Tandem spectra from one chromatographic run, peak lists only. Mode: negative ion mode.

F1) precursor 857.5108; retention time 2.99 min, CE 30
857.522   999
629.449   25

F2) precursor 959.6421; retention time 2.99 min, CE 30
959.642   200
923.567   999
916.584   133
464.311   327
436.279   423

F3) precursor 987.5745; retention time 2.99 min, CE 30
987.581   999
951.612   421
949.582   69
464.362   23
464.312   468
436.286   61

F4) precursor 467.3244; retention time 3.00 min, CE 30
467.327   715
464.315   999
403.260   54
267.268   71
196.037   78

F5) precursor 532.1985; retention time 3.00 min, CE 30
496.223   844
494.270   48
494.227   538
482.309   81
480.307   657
255.232   999

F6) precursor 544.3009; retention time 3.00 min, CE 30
508.240   43
494.360   999
492.337   54
275.201   492

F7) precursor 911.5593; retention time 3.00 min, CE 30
911.687   7
911.566   999

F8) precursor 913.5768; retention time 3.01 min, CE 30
913.585   999

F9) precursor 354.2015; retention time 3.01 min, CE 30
197.128   744
182.083   953
140.973   839
130.087   805
128.072   999
87.972   911

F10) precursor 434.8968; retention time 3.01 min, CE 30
299.979   824
246.989   561
195.973   999
193.978   166
142.973   569
140.975   706
125.946   534
87.972   335

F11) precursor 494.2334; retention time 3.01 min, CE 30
494.238   113
462.297   436
436.280   999
401.249   60
297.273   46
275.203   79
197.957   57
196.035   59

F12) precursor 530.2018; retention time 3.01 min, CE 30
494.229   948
480.306   838
255.232   999
197.956   52

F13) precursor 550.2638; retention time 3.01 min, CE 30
514.205   166
512.192   115
500.336   135
500.283   377
500.255   43
494.235   148
480.297   56
476.339   42
275.200   999
255.232   127
156.889   52

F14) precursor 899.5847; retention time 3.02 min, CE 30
462.299   999
436.278   986

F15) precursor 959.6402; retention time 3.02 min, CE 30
959.651   247
923.573   160
464.313   71
436.280   999

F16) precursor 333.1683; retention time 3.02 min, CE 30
258.920   999
112.090   97
42.001   89

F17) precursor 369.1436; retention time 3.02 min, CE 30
226.076   61
208.117   999
179.145   163
166.095   59
155.092   240
112.087   70
109.063   85
105.050   93
85.031   56
41.999   164

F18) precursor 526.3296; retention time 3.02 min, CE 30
476.349   118
474.343   999
429.278   40
256.230   49
255.232   555
218.097   71

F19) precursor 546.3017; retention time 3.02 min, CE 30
510.204   471
508.246   47
496.370   85
494.359   999
494.314   71
277.213   40
275.200   407

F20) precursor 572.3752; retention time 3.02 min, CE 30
522.390   999
522.336   48
520.374   63
508.338   106
297.279   61

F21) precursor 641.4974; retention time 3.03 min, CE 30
641.502   999
639.455   11
522.390   12
124.016   9

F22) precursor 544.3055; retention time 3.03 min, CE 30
494.360   999
275.201   143

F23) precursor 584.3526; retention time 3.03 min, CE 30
534.442   66
534.399   66
534.372   115
534.350   999
532.346   222
510.385   81
510.343   129
508.349   185
496.324   64
309.277   295
307.268   113
283.261   102

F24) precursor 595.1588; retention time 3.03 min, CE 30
408.127   999
283.075   374
158.027   470
124.042   292

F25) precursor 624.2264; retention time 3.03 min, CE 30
588.245   240
588.149   511
586.305   180
552.323   87
552.306   291
538.254   690
536.257   230
410.475   151
193.974   104
128.892   999

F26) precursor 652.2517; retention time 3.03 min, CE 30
566.278   156
156.062   58
130.893   71
128.892   999

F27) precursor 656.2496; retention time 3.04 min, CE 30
620.116   260
606.244   91
568.299   117
568.282   73
146.863   67
132.886   999
131.894   64
130.889   106

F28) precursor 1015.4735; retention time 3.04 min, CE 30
1015.475   999
979.529   459
979.503   125
979.471   125
955.504   495
955.467   82
534.211   92

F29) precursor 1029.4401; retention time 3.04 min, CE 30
993.463   999
991.542   44
991.480   261
991.442   298
957.482   100
955.495   43
462.285   50

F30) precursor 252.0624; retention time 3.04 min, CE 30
197.957   999

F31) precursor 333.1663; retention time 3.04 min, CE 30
258.929   999
258.920   799
112.091   263
41.999   603

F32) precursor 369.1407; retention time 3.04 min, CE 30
208.120   999
179.141   69
155.091   162
145.048   45
112.087   159
41.999   167
41.015   45

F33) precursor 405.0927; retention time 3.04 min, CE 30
369.224   90
208.120   999
155.092   87
148.006   253
70.029   49

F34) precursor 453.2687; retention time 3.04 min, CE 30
453.268   438
436.287   999
375.223   100
239.238   105
196.038   64
127.050   111

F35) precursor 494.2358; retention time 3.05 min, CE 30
494.231   101
436.282   999
405.283   40

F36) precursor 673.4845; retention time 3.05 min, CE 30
673.493   999
508.378   11
508.337   141
506.322   13
283.263   35

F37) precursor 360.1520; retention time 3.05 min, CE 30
217.000   999

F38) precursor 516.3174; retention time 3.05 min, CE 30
466.330   999

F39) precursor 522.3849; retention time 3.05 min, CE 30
486.249   52
472.325   669
466.360   205
466.326   742
464.318   153
325.308   427
253.216   999
251.197   206
218.095   105
156.067   326
153.007   88

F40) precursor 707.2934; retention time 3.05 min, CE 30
707.299   999
515.171   35
249.095   33
156.066   459

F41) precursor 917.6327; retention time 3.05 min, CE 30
480.305   154
436.280   999

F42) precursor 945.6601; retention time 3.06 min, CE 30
436.282   999

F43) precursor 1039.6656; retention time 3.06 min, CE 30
1039.664   545
989.601   97
558.327   999
544.753   72
544.363   502
544.345   341
530.306   956
530.224   88
530.203   655
516.319   419
508.352   243
494.368   496
494.233   68
480.294   168
466.331   100
436.281   241

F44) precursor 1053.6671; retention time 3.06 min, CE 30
1017.477   44
1003.712   131
1003.622   105
1003.593   96
1003.567   210
558.381   98
558.330   999
544.357   264
544.323   84
530.329   63
530.304   486
530.289   171
530.205   406
508.345   267
508.326   124
494.395   49
494.361   49
494.224   208
480.306   320

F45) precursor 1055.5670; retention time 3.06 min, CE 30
1055.578   437
1019.475   78
1005.597   116
1005.560   155
1003.669   116
560.326   999
559.334   231
546.350   215
546.210   86
546.176   214
532.302   522
532.275   183
532.254   85
532.201   945
531.302   141
531.204   56
530.285   141
530.200   85
510.198   276
508.373   83
508.331   262
496.205   82
494.364   109
480.312   54
480.285   80

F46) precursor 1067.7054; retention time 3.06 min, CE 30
1067.717   216
1017.711   109
572.401   47
572.356   59
558.333   999
544.351   543
530.327   45
530.293   68
508.348   199
508.324   243
494.379   65
494.359   65

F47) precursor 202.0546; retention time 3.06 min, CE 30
72.993   999
60.018   110
59.015   894
42.000   61

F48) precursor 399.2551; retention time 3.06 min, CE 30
361.175   288
355.263   999
340.079   349
242.194   412
242.183   177
228.181   57
228.161   114
212.051   165
187.114   155
169.106   197
155.081   94
141.108   90
130.095   86
130.086   497
129.102   495
115.086   41
114.055   182
114.045   40
93.036   110
59.014   116

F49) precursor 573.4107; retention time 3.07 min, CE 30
523.394   999
521.381   53
508.341   115

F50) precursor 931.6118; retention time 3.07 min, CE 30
931.612   214
895.546   54
436.284   999

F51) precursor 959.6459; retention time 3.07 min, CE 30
959.643   204
436.282   999

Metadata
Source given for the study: Galaxea fascicularis, Clavularia inflata
Acquired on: ABI Sciex 6600 TripleTOF
Study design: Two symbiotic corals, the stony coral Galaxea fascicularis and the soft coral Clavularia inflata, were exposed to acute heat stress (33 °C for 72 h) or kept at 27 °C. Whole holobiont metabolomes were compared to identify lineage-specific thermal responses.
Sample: material: whole coral holobiont; time: 72 h; method: HILIC, negative mode; treatment: heat stress (33 °C); chromatography: HILIC; ACQUITY UPLC BEH Amide (100 x 2.1mm,1.7um)
Dataset: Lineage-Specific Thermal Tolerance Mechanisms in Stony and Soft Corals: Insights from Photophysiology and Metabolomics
